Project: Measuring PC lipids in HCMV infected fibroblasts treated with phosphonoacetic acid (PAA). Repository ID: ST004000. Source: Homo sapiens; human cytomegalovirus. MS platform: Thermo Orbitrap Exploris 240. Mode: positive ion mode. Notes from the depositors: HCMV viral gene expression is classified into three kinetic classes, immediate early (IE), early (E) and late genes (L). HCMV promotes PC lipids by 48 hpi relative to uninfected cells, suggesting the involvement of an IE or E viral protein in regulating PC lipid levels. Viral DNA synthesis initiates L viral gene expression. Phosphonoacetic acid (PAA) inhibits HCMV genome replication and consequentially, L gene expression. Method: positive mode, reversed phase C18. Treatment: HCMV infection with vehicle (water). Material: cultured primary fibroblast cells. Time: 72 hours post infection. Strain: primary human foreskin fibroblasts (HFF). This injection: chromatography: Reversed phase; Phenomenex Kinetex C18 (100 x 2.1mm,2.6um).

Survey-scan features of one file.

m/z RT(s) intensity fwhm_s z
602.587 585 6.4e4 6 -
702.863 586 1.4e5 24 -
560.871 586 1.0e5 24 -
591.437 586 6.4e4 9 -
492.884 587 9.1e4 25 -
577.421 587 8.9e4 50 -
948.741 588 2.2e5 21 1
467.383 588 7.9e4 41 -
651.867 588 6.7e4 16 -
720.553 588 6.4e4 8 -
210.185 588 6.1e4 24 -
311.234 589 7.7e4 45 -
628.602 590 1.3e5 8 -
712.486 590 8.1e4 27 -
665.569 592 1.1e5 47 -
520.436 592 6.9e4 58 -
1390.975 593 1.7e5 6 1
696.650 593 1.1e5 8 1
1396.933 593 7.4e4 8 -
485.468 593 6.8e4 24 -
624.847 594 8.6e4 32 -
974.756 594 8.0e4 25 -
592.457 594 7.3e4 55 -
313.143 594 7.2e4 21 -
324.247 595 8.2e4 6 -
814.631 595 6.8e4 5 -
544.138 595 6.7e4 28 -
800.689 595 6.0e4 13 -
251.164 596 8.5e4 67 -
780.743 596 8.3e4 7 -
1422.951 598 6.7e4 10 -
686.439 598 6.6e4 6 -
806.760 599 8.7e4 5 -
510.052 599 6.9e4 22 -
924.740 600 2.5e5 30 -
882.729 600 8.1e4 16 -
238.167 600 6.5e4 9 -
1416.992 601 1.3e5 7 1
722.666 601 9.8e4 5 -
610.624 601 8.7e4 60 -
886.726 601 8.3e4 17 -
306.290 601 8.1e4 14 -
468.389 601 7.8e4 24 -
582.862 601 7.8e4 26 -
660.614 602 1.7e5 83 -
248.025 602 1.4e5 13 -
496.420 602 6.8e4 24 -
559.493 602 6.5e4 18 -
419.316 603 9.4e4 53 -
467.494 603 8.7e4 33 -
1421.945 603 7.1e4 14 -
217.107 603 6.6e4 50 -
530.420 603 6.5e4 13 -
691.405 603 6.0e4 15 -
862.647 604 6.7e4 16 -
394.346 604 6.5e4 26 -
626.283 604 6.0e4 11 -
951.760 605 1.2e5 22 -
912.741 605 1.1e5 26 -
560.871 605 9.2e4 24 -
746.569 605 8.4e4 6 -
512.415 605 6.5e4 20 -
925.745 605 1.6e5 19 -
858.731 605 9.5e4 23 -
482.405 605 8.9e4 71 -
438.379 605 7.9e4 38 -
976.773 605 7.8e4 21 -
832.714 605 6.1e4 10 -
907.260 605 6.1e4 10 -
249.185 606 8.6e4 12 -
1392.991 607 1.3e5 9 -
1443.007 607 1.1e5 14 1
582.862 607 9.0e4 45 -
266.223 608 7.4e4 19 -
533.439 608 6.7e4 11 -
804.605 608 6.3e4 7 -
485.467 609 8.8e4 12 -
1397.946 609 7.8e4 5 1
238.167 609 6.4e4 17 -
950.756 610 1.5e5 20 -
661.617 610 1.3e5 28 -
1393.994 610 1.1e5 12 1
719.437 610 8.3e4 25 -
488.872 610 8.3e4 36 -
604.603 610 8.1e4 6 -
762.593 610 6.3e4 18 -
591.436 610 6.2e4 7 -
900.741 611 7.9e5 22 1
630.618 612 6.7e5 6 1
926.757 612 5.6e5 20 1
875.729 612 8.5e4 16 -
311.234 612 6.2e4 15 -
1419.006 613 6.3e5 8 1
1423.961 613 3.4e5 11 1
1401.981 613 1.8e5 13 1
1445.943 613 1.6e5 11 1
1467.925 613 1.2e5 8 1
953.776 614 1.2e5 30 -
779.557 614 6.1e4 27 -
625.237 615 6.5e4 18 -
443.219 616 8.4e4 26 -
210.185 616 6.0e4 25 -
821.190 617 8.2e4 27 -
695.721 617 6.1e4 14 -
497.381 618 6.7e4 12 -
1445.021 619 4.1e5 10 1
1472.963 619 1.1e5 10 1
498.244 619 7.4e4 8 -
540.447 619 6.9e4 8 -
1494.948 619 6.3e4 9 -
1449.977 620 2.1e5 11 1
820.521 620 1.6e5 22 -
1469.022 620 1.4e5 9 -
590.477 620 1.2e5 13 -
766.729 620 6.5e4 7 -
304.229 621 6.7e4 8 -
977.776 621 6.2e4 10 -
725.684 622 1.1e5 7 -
1427.994 622 1.1e5 10 1
808.775 622 9.4e4 7 -
724.682 623 1.3e5 7 -
680.703 623 1.1e5 17 -
952.772 623 1.1e5 38 -
1471.962 623 1.0e5 15 -
313.143 623 7.4e4 6 -
300.072 623 6.7e4 39 -
354.894 623 6.5e4 5 -
1433.022 624 1.4e5 11 1
762.218 624 6.2e4 7 -
819.517 625 3.5e5 76 -
369.352 625 9.6e4 12 -
862.648 625 8.3e4 16 -
907.260 625 8.0e4 43 -
306.290 625 6.7e4 18 -
355.070 625 6.0e4 14 -
624.847 626 1.1e5 11 -
1495.036 626 7.4e4 16 1
574.446 626 6.3e4 9 -
1471.037 627 2.4e5 11 -
1395.007 627 7.9e4 9 -
1437.977 627 7.6e4 10 -
705.421 627 7.3e4 12 -
838.838 627 6.9e4 11 -
804.604 627 6.8e4 8 -
835.239 628 1.0e5 70 -
813.545 628 6.1e4 7 -
766.553 629 6.1e4 15 -
1426.981 630 1.3e5 8 -
896.749 630 1.1e5 5 -
444.405 630 8.1e4 71 -
869.721 630 7.9e4 4 -
712.487 630 7.1e4 18 -
497.381 630 6.0e4 13 -
812.655 631 4.3e5 5 1
1472.041 631 1.8e5 14 -
854.701 631 1.5e5 4 1
882.733 631 1.0e5 6 1
1403.996 631 9.3e4 7 1
906.259 631 9.1e4 66 -
626.282 631 6.7e4 29 -
1421.021 632 2.6e5 9 1
591.436 632 6.7e4 23 -
815.586 632 8.1e4 8 -
584.473 632 6.8e4 10 -
614.483 632 6.4e4 8 -
1447.036 634 8.1e5 11 1
1451.992 634 5.1e5 10 1
447.347 634 7.8e4 40 -
978.788 634 6.8e4 20 -
1473.974 635 2.3e5 9 1
1495.957 635 1.7e5 10 1
1497.051 635 8.5e4 12 -
207.186 635 6.8e4 6 -
1430.011 636 2.2e5 12 1
244.227 636 7.7e4 38 -
687.201 637 7.7e4 12 -
536.165 637 6.6e4 32 -
908.259 637 6.2e4 13 -
632.634 638 2.1e5 9 1
550.410 638 8.5e4 101 -
369.352 638 6.7e4 5 -
733.556 639 6.6e4 27 -
760.821 639 6.3e4 13 -
1499.990 640 8.8e4 34 1
1498.056 640 8.6e4 15 -
705.421 640 8.1e4 15 -
559.494 640 7.9e4 21 -
1473.052 641 3.0e5 12 1
928.772 641 2.5e5 20 -
1478.007 641 1.8e5 7 1
379.916 641 9.3e4 97 -
1456.020 641 7.8e4 27 -
467.494 641 6.2e4 25 -
787.605 641 6.0e4 12 -
850.611 641 6.0e4 13 -
468.005 642 6.3e4 6 -
680.703 643 8.0e4 45 -
1503.011 643 6.5e4 8 -
716.676 643 6.2e4 5 -
311.234 644 9.1e4 10 -
306.290 644 7.3e4 29 -
594.602 644 6.7e4 18 -
954.788 645 2.0e5 20 -
1461.054 645 9.6e4 9 1
213.204 645 9.2e4 15 -
533.439 645 8.2e4 13 -
540.447 645 6.4e4 15 -
1423.036 646 1.6e5 6 1
864.626 646 7.6e4 13 -
640.662 646 6.0e4 15 -
700.254 647 7.1e4 10 -
740.677 648 1.1e5 4 -
862.648 648 1.1e5 20 -
1504.020 648 8.2e4 18 1
1427.992 648 7.4e4 12 -
545.440 648 6.5e4 16 -
556.441 648 6.0e4 11 -
1499.067 649 1.6e5 14 1
929.776 649 1.2e5 24 -
438.378 650 7.0e4 19 -
752.713 650 6.6e4 6 -
955.792 651 1.3e5 22 -
1455.012 651 1.0e5 13 -
510.052 651 8.3e4 5 -
485.467 651 7.2e4 12 -
453.478 651 6.6e4 28 -
980.804 651 5.9e4 22 -
489.313 652 9.7e4 19 -
768.723 652 6.2e4 5 -
1450.055 653 1.5e5 12 1
804.604 653 8.4e4 23 -
791.563 653 8.3e4 14 -
217.107 653 7.4e4 12 -
544.138 653 6.4e4 13 -
1458.042 654 1.2e5 10 1
687.202 654 6.3e4 6 -
766.692 655 2.4e5 7 1
1480.024 655 2.3e5 11 1
1523.990 655 8.8e4 6 -
492.884 655 8.7e4 49 -
1475.067 656 4.2e5 9 1
815.700 656 7.9e4 9 -
236.173 656 7.7e4 4 -
278.245 656 6.7e4 15 -
908.258 656 6.5e4 7 -
559.493 657 9.2e4 37 -
1502.006 658 1.3e5 12 1
425.446 658 1.2e5 110 -
562.446 658 1.0e5 74 -
324.247 658 6.6e4 40 -
237.196 658 6.6e4 27 -
424.897 659 9.7e4 49 -
498.243 659 5.9e4 10 -
1350.372 660 8.2e5 5 1
700.627 660 1.4e5 8 -
876.801 660 9.7e4 9 -
719.436 660 8.8e4 13 -
468.005 660 6.3e4 16 -
206.190 661 8.6e4 30 -
834.755 661 8.6e4 12 -
626.282 661 8.0e4 18 -
792.708 662 2.1e5 10 1
217.107 662 9.0e4 7 -
862.784 662 7.4e4 13 -
695.721 663 8.5e4 11 -
306.277 664 7.8e4 9 -
444.405 664 7.5e4 20 -
610.625 665 9.0e4 38 -
300.072 665 7.8e4 28 -
556.254 665 6.3e4 9 -
582.862 666 1.1e5 12 -
780.707 666 9.2e4 10 -
262.152 666 6.7e4 13 -
213.204 666 6.2e4 23 -
818.723 669 1.5e5 13 -
906.259 669 1.0e5 27 -
468.389 669 6.8e4 21 -
758.570 669 6.3e4 13 -
640.298 670 1.2e5 19 -
611.185 670 9.7e4 12 -
517.446 670 8.3e4 16 -
497.381 670 8.1e4 22 -
902.816 670 7.4e4 6 -
209.081 670 6.6e4 5 -
860.771 670 6.6e4 11 -
894.754 671 6.4e4 7 -
214.217 673 2.6e5 151 -
240.232 673 9.4e4 17 -
394.346 673 7.3e4 16 -
530.420 673 6.5e4 20 -
682.486 673 6.2e4 10 -
982.820 674 1.1e5 30 -
510.052 674 7.8e4 31 -
819.726 674 7.2e4 12 -
591.437 674 6.9e4 43 -
579.444 674 6.9e4 8 -
907.728 675 8.1e5 6 1
885.673 675 7.7e5 5 1
863.691 675 7.6e5 6 1
768.707 675 4.7e5 5 1
852.801 675 2.8e5 5 1
901.646 675 2.8e5 6 1
810.754 675 2.8e5 5 1
978.790 675 1.6e5 5 1
838.782 675 1.4e5 11 -
824.770 675 1.2e5 11 -
753.568 676 1.1e5 18 -
577.421 676 1.1e5 10 -
705.420 676 8.1e4 6 -
1425.392 677 8.2e5 5 1
1424.391 677 5.4e5 5 -
424.897 677 1.0e5 12 -
496.420 677 8.0e4 35 -
719.436 677 8.0e4 25 -
533.439 677 7.9e4 36 -
223.181 677 7.9e4 8 -
488.872 677 7.9e4 6 -
300.072 677 7.7e4 24 -
512.415 677 7.5e4 29 -
687.202 678 8.4e4 19 -
902.817 678 7.3e4 11 -
983.823 678 6.6e4 8 -
642.567 678 6.4e4 10 -
520.436 678 6.3e4 13 -
799.678 680 2.2e5 8 -
311.234 680 1.1e5 39 -
878.816 681 5.2e5 8 1
836.770 681 4.2e5 8 1
864.801 681 3.5e5 8 1
850.786 681 3.0e5 8 1
791.563 682 8.3e4 20 -
612.182 682 8.3e4 9 -
868.740 683 1.1e5 6 -
800.683 683 6.9e4 4 -
1075.714 683 6.2e4 11 -
562.402 684 1.2e5 62 -
821.190 684 9.1e4 36 -
207.186 684 6.1e4 30 -
520.399 685 1.0e5 47 -
668.694 685 6.5e4 10 -
891.821 685 2.0e5 10 -
762.219 685 6.0e4 17 -
862.785 686 5.0e5 9 1
876.801 686 3.2e5 9 1
825.694 686 1.8e5 8 -
886.786 686 1.1e5 5 -
978.848 686 1.1e5 5 -
536.166 686 9.7e4 10 -
938.817 686 8.7e4 8 -
928.832 686 8.6e4 7 1
894.754 687 2.0e5 7 1
844.739 687 1.9e5 10 1
760.822 687 6.5e4 7 -
904.832 688 6.1e5 8 1
890.816 688 3.7e5 9 -
782.723 688 1.4e5 10 1
220.206 688 6.5e4 13 -
443.220 688 6.3e4 17 -
210.185 688 6.2e4 25 -
379.916 689 9.6e4 35 -
596.609 689 8.1e4 29 -
560.871 689 7.9e4 84 -
866.814 689 7.5e4 12 -
936.802 689 6.8e4 5 -
705.421 690 8.2e4 10 -
251.164 690 7.2e4 19 -
688.603 691 4.3e5 6 1
730.650 691 2.4e5 6 1
955.852 691 1.2e5 8 -
744.665 691 1.1e5 4 -
582.862 691 1.0e5 28 -
424.897 691 8.3e4 25 -
1498.409 692 4.0e5 5 -
870.755 692 3.3e5 8 1
485.467 692 7.1e4 14 -
1499.410 693 6.1e5 5 1
920.770 693 1.7e5 10 1
710.591 693 1.5e5 6 1
1527.422 693 1.2e5 5 -
577.421 693 7.5e4 11 -
306.290 693 6.0e4 13 -
846.755 694 7.2e5 11 1
808.739 694 2.4e5 8 1
902.817 694 1.9e5 9 1
917.835 694 1.3e5 12 -
912.802 694 1.1e5 10 -
838.838 694 7.8e4 22 -
718.837 694 7.5e4 8 -
930.848 695 3.8e5 11 1
888.801 695 3.3e5 11 1
1004.863 695 9.0e4 7 -
575.175 695 8.0e4 14 -
520.436 695 7.3e4 8 -
753.569 695 6.7e4 11 -
867.685 695 6.0e4 8 -
643.542 696 5.2e5 5 1
680.634 696 4.3e5 5 1
723.684 696 3.1e5 5 -
708.665 696 2.1e5 5 -
694.649 696 1.9e5 5 1
